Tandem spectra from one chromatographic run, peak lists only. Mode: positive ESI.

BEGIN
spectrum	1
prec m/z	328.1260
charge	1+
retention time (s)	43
mass/charge   Rel. Int.
=======================
    114.066         100
     96.922          73
     74.097          14
    271.090          13
    182.042           9
     80.948           8
    196.058           7
     89.060           4
END

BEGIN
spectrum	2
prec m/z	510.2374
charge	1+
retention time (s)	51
mass/charge   Rel. Int.
=======================
    465.180         100
    331.130          63
    433.153          42
    175.015          31
    409.117          30
    377.091          28
     83.050          25
    117.010          24
    387.193          22
    510.237          16
    466.183          12
    181.026          12
    147.020          11
    275.067           8
    321.028           7
    165.031           7
    227.046           6
    369.182           6
    332.133           6
    313.119           5
    231.078           5
     57.071           5
END

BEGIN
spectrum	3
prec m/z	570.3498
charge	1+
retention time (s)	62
mass/charge   Rel. Int.
=======================
    184.073         100
    512.298          33
     86.097          16
    125.000           6
    513.301           5
END

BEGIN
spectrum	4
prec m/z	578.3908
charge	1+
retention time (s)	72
mass/charge   Rel. Int.
=======================
    184.073         100
    520.340          20
     86.097          15
    125.000           7
    521.343           4
END

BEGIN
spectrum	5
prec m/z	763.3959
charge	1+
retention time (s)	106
mass/charge   Rel. Int.
=======================
    616.176         100
    682.363          53
    617.180          37
    557.165          32
    102.128          25
    581.239          10
    637.305           9
    683.368           9
    558.164           4
END

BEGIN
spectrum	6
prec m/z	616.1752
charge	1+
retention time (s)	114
mass/charge   Rel. Int.
=======================
    616.176         100
    557.164          46
    498.150          26
    558.166          11
    499.153           6
    497.144           2
END

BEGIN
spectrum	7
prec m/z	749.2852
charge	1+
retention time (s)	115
mass/charge   Rel. Int.
=======================
    630.192         100
    616.176          71
    557.163          36
    631.196          29
    617.181          20
    571.179          14
    498.150          14
    558.164          11
     59.061           7
END

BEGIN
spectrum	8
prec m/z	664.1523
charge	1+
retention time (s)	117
mass/charge   Rel. Int.
=======================
    664.153         100
    509.141          22
    510.145          15
    497.140          14
    496.135          13
     59.061          11
    527.151          11
    605.139           5
    569.163           5
    511.160           5
    591.121           5
    556.153           4
    629.175           4
    555.148           4
    554.144           3
    482.115           3
    184.072           3
    637.123           3
    186.852           2
    430.111           2
    460.429           2
    111.079           2
END

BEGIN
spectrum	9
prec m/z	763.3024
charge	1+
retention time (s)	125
mass/charge   Rel. Int.
=======================
    630.192         100
    631.195          27
    616.176          22
    557.163          21
    498.148          12
    571.182          12
    558.169           6
    617.179           6
END

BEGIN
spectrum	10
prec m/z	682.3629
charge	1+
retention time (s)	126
mass/charge   Rel. Int.
=======================
    637.302         100
    682.363          89
    581.242          62
    337.023          46
     59.061          41
    525.182          27
    638.310          13
    408.982          12
    315.078          12
    469.114          11
     83.050           9
    582.246           8
    364.851           8
    184.075           6
     84.996           5
END

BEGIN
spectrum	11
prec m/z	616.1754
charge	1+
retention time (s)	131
mass/charge   Rel. Int.
=======================
    616.176         100
    557.163          45
    498.150          28
    558.166          10
    499.154           5
    104.107           2
    547.354           2
END

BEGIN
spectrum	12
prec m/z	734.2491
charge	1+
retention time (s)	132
mass/charge   Rel. Int.
=======================
    630.192         100
    631.196          30
    557.163          15
    571.180          13
    498.150           9
    558.166           4
END

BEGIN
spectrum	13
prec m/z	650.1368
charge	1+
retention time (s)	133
mass/charge   Rel. Int.
=======================
    650.137         100
    555.147          25
    591.124          19
    496.134          15
    614.160          13
    532.113           7
    556.153           7
    615.168           7
    497.137           6
    592.128           5
    542.139           3
    533.116           3
    483.126           2
    481.114           2
    541.135           2
    482.118           1
END

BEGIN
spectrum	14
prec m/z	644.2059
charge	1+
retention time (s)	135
mass/charge   Rel. Int.
=======================
    644.207         100
    571.179          43
    498.150          32
    572.181          11
    499.154          10
    353.026           3
    497.143           3
    557.161           2
END

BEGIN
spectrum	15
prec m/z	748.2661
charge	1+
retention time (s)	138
mass/charge   Rel. Int.
=======================
    644.207         100
    571.177          36
    645.212          29
    498.150          16
    616.178          13
    630.196          10
    572.180           6
     59.061           6
    557.158           5
END

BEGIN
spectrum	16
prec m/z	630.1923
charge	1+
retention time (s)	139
mass/charge   Rel. Int.
=======================
    630.192         100
    498.150          33
    557.163          26
    571.179          22
    499.153           9
    558.166           7
    572.180           5
     59.061           2
    497.146           2
END

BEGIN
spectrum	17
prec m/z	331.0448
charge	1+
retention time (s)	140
mass/charge   Rel. Int.
=======================
    331.044         100
    287.055          87
    243.065          51
    225.054          50
     56.966          40
    305.065          34
    269.044          26
    199.076          17
    261.076          10
    125.108          10
    201.055          10
    142.017           9
    164.023           9
    181.065           8
    217.085           7
    231.065           7
    124.007           6
    109.992           6
    251.034           6
    172.028           6
    156.033           6
    146.012           6
END

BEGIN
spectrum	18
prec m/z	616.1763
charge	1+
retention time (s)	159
mass/charge   Rel. Int.
=======================
    616.176         100
    557.163          46
    498.150          27
    558.166          11
    499.152           5
     59.061           4
END

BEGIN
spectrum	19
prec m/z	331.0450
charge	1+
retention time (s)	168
mass/charge   Rel. Int.
=======================
    331.045         100
    287.055          87
    225.054          56
    243.065          46
     56.966          44
    305.065          31
    269.044          28
    199.075          16
    261.076          13
    125.107          12
    164.023           9
    217.085           9
    172.028           8
    128.002           8
     72.960           7
    181.065           7
    142.018           7
    231.065           7
    109.992           6
    144.033           6
    197.060           6
    126.023           6
END

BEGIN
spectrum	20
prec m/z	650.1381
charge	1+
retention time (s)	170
mass/charge   Rel. Int.
=======================
    650.138         100
    591.124          23
    555.147          18
    496.135          18
    614.159          14
    532.111           9
    556.146           5
    542.142           4
    497.141           4
    592.127           4
     59.061           3
    615.167           3
    502.751           3
    625.851           3
    483.119           3
    284.703           3
    168.855           2
    250.080           2
END

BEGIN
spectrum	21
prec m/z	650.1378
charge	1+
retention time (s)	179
mass/charge   Rel. Int.
=======================
    650.138         100
    555.147          25
    614.160          20
    591.123          20
    496.134          15
     59.061          12
    615.163          12
    556.149           6
    532.115           5
     91.936           5
    316.843           3
    577.675           3
    306.696           3
    302.344           3
END

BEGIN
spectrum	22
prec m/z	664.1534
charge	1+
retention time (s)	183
mass/charge   Rel. Int.
=======================
    664.152         100
    496.131          20
    569.161          14
    628.175          14
    555.145           8
    532.111           8
    591.125           7
     91.930           6
    605.139           4
    281.210           4
    100.979           3
END

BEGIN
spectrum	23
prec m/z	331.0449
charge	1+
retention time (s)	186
mass/charge   Rel. Int.
=======================
    331.045         100
    287.055          84
    225.054          51
    243.065          44
     56.966          43
    305.065          30
    269.044          28
    199.075          16
    164.023          12
    125.107           9
    144.033           9
    261.076           9
    181.065           9
     72.960           8
    217.086           7
    172.028           7
    288.057           6
    213.055           6
    128.002           6
    201.055           6
    199.039           6
    124.007           6
END

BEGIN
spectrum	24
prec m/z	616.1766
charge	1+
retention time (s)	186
mass/charge   Rel. Int.
=======================
    616.177         100
    557.163          48
    498.151          22
    558.167          10
     59.061           8
    499.155           3
    529.968           2
    191.058           2
    545.557           2
    218.045           2
    107.902           2
    274.114           2
END

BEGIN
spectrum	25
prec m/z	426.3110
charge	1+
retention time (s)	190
mass/charge   Rel. Int.
=======================
    390.334         100
    426.310          32
    391.337          20
    376.319           6
     88.113           6
END

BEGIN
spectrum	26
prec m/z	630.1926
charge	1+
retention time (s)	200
mass/charge   Rel. Int.
=======================
    630.192         100
    498.149          31
    557.163          28
    571.180          22
     59.061          11
    319.224           9
    499.157           8
    558.171           7
    219.174           4
    572.186           3
    497.140           3
    223.066           3
    360.289           2
    357.068           2
     73.047           2
    484.770           2
    225.041           2
    551.069           2
    177.073           2
     88.112           1
     57.087           1
END

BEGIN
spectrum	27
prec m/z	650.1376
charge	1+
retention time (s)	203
mass/charge   Rel. Int.
=======================
    650.137         100
    555.148          22
    591.126          22
    496.132          14
     59.061          13
    532.112          10
    614.160          10
    556.151           6
    615.165           6
    592.126           4
    497.141           3
    184.074           2
    540.118           2
    542.138           2
    406.241           1
    152.887           1
    147.852           1
    140.021           1
END

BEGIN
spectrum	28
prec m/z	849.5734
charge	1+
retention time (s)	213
mass/charge   Rel. Int.
=======================
    219.174         100
    350.170          43
    568.338          13
    849.572          10
    220.178           5
END

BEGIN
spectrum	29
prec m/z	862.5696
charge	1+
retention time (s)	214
mass/charge   Rel. Int.
=======================
    219.174         100
    862.569          36
    163.112          31
    116.144          12
    184.073          11
    702.811          10
    780.703           8
    386.050           8
    155.082           8
    376.743           7
    107.050           6
    254.229           6
     91.936           6
     71.082           6
END

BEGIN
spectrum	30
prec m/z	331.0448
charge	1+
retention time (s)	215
mass/charge   Rel. Int.
=======================
    331.045         100
    287.055          80
    225.054          54
     56.966          51
    243.065          42
    269.044          30
    305.066          26
    199.075          18
    261.076          16
    181.064          11
    144.033          10
    125.107          10
    164.023          10
    142.018           8
    217.085           7
    109.992           7
    124.007           7
    200.023           5
    172.028           4
    128.002           4
    197.059           4
    183.045           4
END

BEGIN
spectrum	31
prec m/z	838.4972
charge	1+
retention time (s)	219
mass/charge   Rel. Int.
=======================
    219.174         100
    764.422          38
    838.497          37
    402.163          30
    203.142          20
    782.427          15
    820.479          13
    546.260          12
    152.006          11
    220.177          11
    765.423          11
    285.083           9
    620.328           6
    384.152           6
    328.090           5
    781.431           5
    403.169           5
    300.096           4
     91.935           4
END

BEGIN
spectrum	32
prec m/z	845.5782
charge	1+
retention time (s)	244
mass/charge   Rel. Int.
=======================
    219.174         100
    179.106          45
    163.112          33
    845.567          31
    116.144          25
    364.187           8
    184.074           8
    410.405           7
    549.471           7
    618.700           7
    531.768           7
    209.142           7
     62.958           7
    196.036           6
    203.143           6
    448.928           6
    182.050           6
     61.966           6
    183.208           6
END

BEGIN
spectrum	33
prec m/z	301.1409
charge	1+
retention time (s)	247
mass/charge   Rel. Int.
=======================
    301.141         100
    106.065           7
    164.920           6
    102.092           3
     98.930           2
    222.213           1
    277.040           1
    112.927           1
     67.088           1
     70.887           1
END

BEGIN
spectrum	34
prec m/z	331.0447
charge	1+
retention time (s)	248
mass/charge   Rel. Int.
=======================
    331.044         100
    287.055          86
    225.054          51
    243.065          45
     56.966          38
    305.066          31
    269.045          29
    199.075          23
    164.023          13
    125.107           9
    142.018           9
    261.074           7
    181.066           6
    217.086           5
    201.054           5
    109.992           4
    231.066           4
     72.960           4
    172.028           4
    288.058           4
    197.060           4
    146.012           4
END

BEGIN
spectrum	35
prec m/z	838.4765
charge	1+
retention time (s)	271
mass/charge   Rel. Int.
=======================
    838.478         100
    219.174          18
    633.335          17
    152.007           5
    241.155           4
    270.181           4
    382.172           3
    163.187           3
    593.268           3
    215.188           3
     92.099           2
END

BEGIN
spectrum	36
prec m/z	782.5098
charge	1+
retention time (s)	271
mass/charge   Rel. Int.
=======================
    219.174         100
    260.164          47
    346.176          19
    303.170          17
    217.159          14
    782.508          10
    564.340           8
    203.144           7
    220.178           7
    184.074           7
END

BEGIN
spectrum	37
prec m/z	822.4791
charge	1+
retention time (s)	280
mass/charge   Rel. Int.
=======================
    822.481         100
    353.026          76
    184.074          12
     91.930           8
    309.037           4
    216.923           3
END

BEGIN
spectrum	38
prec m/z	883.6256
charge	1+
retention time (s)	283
mass/charge   Rel. Int.
=======================
    413.266         100
    493.349          84
    301.142          13
    327.253          13
    414.269           7
    494.351           7
    833.666           5
    349.235           4
END

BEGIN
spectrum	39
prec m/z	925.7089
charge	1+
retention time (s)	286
mass/charge   Rel. Int.
=======================
    493.350         100
    327.253          16
    494.352          16
    127.112          14
    349.234          13
END

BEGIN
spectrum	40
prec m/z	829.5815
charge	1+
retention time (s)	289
mass/charge   Rel. Int.
=======================
    219.174         100
    829.583          27
    220.178          14
     91.929           5
    184.073           5
    629.587           4
END

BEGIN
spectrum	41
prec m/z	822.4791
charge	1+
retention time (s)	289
mass/charge   Rel. Int.
=======================
    822.485         100
    219.174          17
    184.074          16
    152.007           9
    257.151           4
    179.106           3
     91.929           3
     86.097           3
    386.166           3
    201.090           2
    224.264           2
    619.792           2
    322.992           2
    142.975           2
    108.885           2
    104.015           2
END

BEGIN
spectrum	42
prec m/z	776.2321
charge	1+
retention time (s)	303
mass/charge   Rel. Int.
=======================
     91.058         100
    299.062          87
     73.047          82
    285.010          72
    355.070          71
    371.101          66
    225.043          47
    359.028          44
    223.064          29
    167.055          29
    445.120          26
    429.089          25
    149.045          15
    372.102          13
    356.069          13
    300.062          12
    503.107          12
    184.073          12
    297.082          12
    281.050          11
    286.009           9
    283.030           9
END

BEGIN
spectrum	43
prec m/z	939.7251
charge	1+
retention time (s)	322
mass/charge   Rel. Int.
=======================
    493.350         100
    494.353          16
    327.252          16
    349.235          14
    469.366          12
    127.112          11
END

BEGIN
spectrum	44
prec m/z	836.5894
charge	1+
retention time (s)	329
mass/charge   Rel. Int.
=======================
    184.073         100
     86.097          19
    778.538          16
    125.000          10
    779.539           5
END

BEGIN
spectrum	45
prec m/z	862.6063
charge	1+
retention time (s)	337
mass/charge   Rel. Int.
=======================
    184.073         100
     86.097          17
    804.554          16
    125.000           9
    805.555           5
END

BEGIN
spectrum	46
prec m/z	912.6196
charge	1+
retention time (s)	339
mass/charge   Rel. Int.
=======================
    184.073         100
    854.568          22
     86.097          17
    125.000          10
    855.573           9
END

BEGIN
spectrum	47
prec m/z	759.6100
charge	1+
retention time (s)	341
mass/charge   Rel. Int.
=======================
    184.073         100
     86.097          14
    701.559          11
    125.000           8
END

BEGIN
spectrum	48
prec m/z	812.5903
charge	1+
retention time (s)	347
mass/charge   Rel. Int.
=======================
    184.073         100
    754.537          18
     86.097          16
    125.000           8
    755.541           6
END

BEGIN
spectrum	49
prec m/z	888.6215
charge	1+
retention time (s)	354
mass/charge   Rel. Int.
=======================
    184.073         100
    830.568          22
     86.097          20
    125.000           9
    831.571           6
END

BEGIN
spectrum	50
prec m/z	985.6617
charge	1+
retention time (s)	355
mass/charge   Rel. Int.
=======================
    219.174         100
    648.362          15
    967.647          14
    163.112          11
    265.159           9
    220.178           8
    255.175           8
    968.641           6
    203.143           6
    311.238           6
    866.527           5
END

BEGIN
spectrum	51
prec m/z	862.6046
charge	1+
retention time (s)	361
mass/charge   Rel. Int.
=======================
    184.073         100
    804.554          20
     86.097          17
    125.000          11
    805.557           5
END

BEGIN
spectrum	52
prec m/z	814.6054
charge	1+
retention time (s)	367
mass/charge   Rel. Int.
=======================
    184.073         100
     86.097          19
    756.555          17
    125.000           8
    146.982           6
    757.557           6
END

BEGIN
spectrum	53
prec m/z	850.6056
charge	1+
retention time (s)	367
mass/charge   Rel. Int.
=======================
    184.073         100
    792.553          18
     86.097          17
    125.000          10
    793.558           6
END

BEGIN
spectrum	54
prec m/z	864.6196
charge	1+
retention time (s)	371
mass/charge   Rel. Int.
=======================
    184.073         100
     86.097          17
    806.569          17
    125.000           9
    807.572           6
END

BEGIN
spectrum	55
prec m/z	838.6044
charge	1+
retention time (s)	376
mass/charge   Rel. Int.
=======================
    184.073         100
    780.553          19
     86.097          17
    125.000           9
    781.557           7
END

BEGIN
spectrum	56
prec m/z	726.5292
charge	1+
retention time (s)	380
mass/charge   Rel. Int.
=======================
    119.086         100
    184.073          20
    681.470          12
    726.533           5
END

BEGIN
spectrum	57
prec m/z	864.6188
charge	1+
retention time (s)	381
mass/charge   Rel. Int.
=======================
    184.073         100
    806.569          22
     86.097          17
    125.000           9
    807.572           6
END

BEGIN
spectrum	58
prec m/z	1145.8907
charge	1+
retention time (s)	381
mass/charge   Rel. Int.
=======================
    584.441         100
    548.465          57
    585.445          19
    549.468          10
    320.256           8
    526.483           4
    280.263           4
END

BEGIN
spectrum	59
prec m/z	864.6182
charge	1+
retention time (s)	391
mass/charge   Rel. Int.
=======================
    184.073         100
    806.570          20
     86.097          18
    125.000           9
    807.570           6
    146.982           6
END

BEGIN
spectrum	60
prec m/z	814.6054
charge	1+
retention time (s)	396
mass/charge   Rel. Int.
=======================
    184.073         100
    756.553          17
     86.097          16
    125.000           9
    757.555           5
END

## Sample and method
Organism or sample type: Homo sapiens
Study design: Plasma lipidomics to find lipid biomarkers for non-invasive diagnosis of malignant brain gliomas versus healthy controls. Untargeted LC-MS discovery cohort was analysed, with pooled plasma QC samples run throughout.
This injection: material: plasma; extract: chloroform/methanol (2:1)
Data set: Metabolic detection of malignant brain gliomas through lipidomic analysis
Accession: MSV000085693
